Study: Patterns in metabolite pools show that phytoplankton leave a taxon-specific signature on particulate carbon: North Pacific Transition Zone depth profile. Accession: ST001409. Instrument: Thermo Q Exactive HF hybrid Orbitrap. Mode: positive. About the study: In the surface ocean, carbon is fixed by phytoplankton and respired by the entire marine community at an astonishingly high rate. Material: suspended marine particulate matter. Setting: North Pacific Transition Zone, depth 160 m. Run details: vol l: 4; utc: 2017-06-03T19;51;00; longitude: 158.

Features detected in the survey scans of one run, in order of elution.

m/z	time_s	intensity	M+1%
120.081	139	8.4e4	-
166.109	139	8.3e4	-
231.124	139	8.2e4	-
175.087	139	8.0e4	-
298.165	139	7.9e4	-
205.109	139	7.5e4	-
175.098	139	7.4e4	-
318.191	139	7.4e4	-
232.119	139	7.3e4	-
196.108	139	7.2e4	-
197.122	139	7.0e4	-
226.107	139	6.4e4	-
242.284	139	6.2e4	-
178.086	139	6.2e4	-
181.097	139	6.2e4	-
192.113	139	5.9e4	-
211.108	139	5.9e4	-
128.107	139	5.8e4	-
209.128	139	5.8e4	-
230.103	139	5.7e4	-
284.197	139	5.7e4	-
144.102	139	5.6e4	-
154.086	139	5.5e4	-
126.055	139	5.3e4	-
114.055	139	4.9e4	-
197.128	139	4.9e4	-
188.128	139	4.8e4	-
191.129	139	4.8e4	-
150.091	139	4.7e4	-
174.112	139	4.6e4	-
176.118	139	4.5e4	-
133.076	139	4.5e4	-
184.097	139	4.4e4	-
243.134	139	4.2e4	-
156.113	139	4.0e4	-
169.108	139	3.9e4	-
191.118	139	3.9e4	-
142.097	140	1.7e5	-
294.170	140	1.6e5	-
328.154	140	1.0e5	-
380.173	140	1.0e5	-
126.074	140	9.6e4	-
134.071	140	9.0e4	-
128.071	140	6.9e4	-
329.280	140	5.7e4	-
256.300	140	5.4e4	-
152.071	140	4.7e4	-
190.050	140	4.3e4	-
228.123	141	2.1e5	-
189.002	141	4.9e4	-
312.193	141	4.8e4	-
100.051	141	3.7e4	-
86.061	142	1.9e5	-
94.546	142	1.2e5	-
394.189	142	9.0e4	-
82.014	142	7.3e4	-
277.088	142	6.3e4	-
261.160	142	5.6e4	-
422.184	142	5.2e4	-
164.093	142	4.8e4	-
177.077	142	4.7e4	-
280.176	142	4.2e4	-
168.088	142	4.0e4	-
181.031	142	9.9e4	-
167.045	142	7.9e4	-
105.066	142	6.4e4	-
170.092	142	5.9e4	-
336.147	142	5.7e4	-
421.200	142	4.9e4	-
275.143	142	4.4e4	-
434.669	142	4.4e4	-
166.071	142	4.3e4	-
249.123	142	4.0e4	-
154.061	142	3.8e4	-
186.222	142	3.6e4	-
69.045	143	2.0e5	-
94.547	143	7.6e4	-
214.127	143	4.3e4	-
113.084	143	4.1e4	-
227.546	143	3.9e4	-
126.078	144	1.4e5	-
151.035	144	9.0e4	-
135.067	144	8.9e4	-
270.134	144	7.9e4	-
97.992	144	6.1e4	-
142.052	144	4.9e4	-
73.532	144	4.7e4	-
382.200	144	4.7e4	-
110.080	144	4.3e4	-
91.095	144	4.3e4	-
323.175	145	4.8e4	-
115.557	145	4.6e4	-
89.108	145	4.2e4	-
169.108	145	3.9e4	-
225.207	146	2.1e5	-
274.057	146	1.2e5	-
445.152	146	7.7e4	-
241.105	146	6.3e4	-
134.118	146	5.8e4	-
396.169	146	4.1e4	-
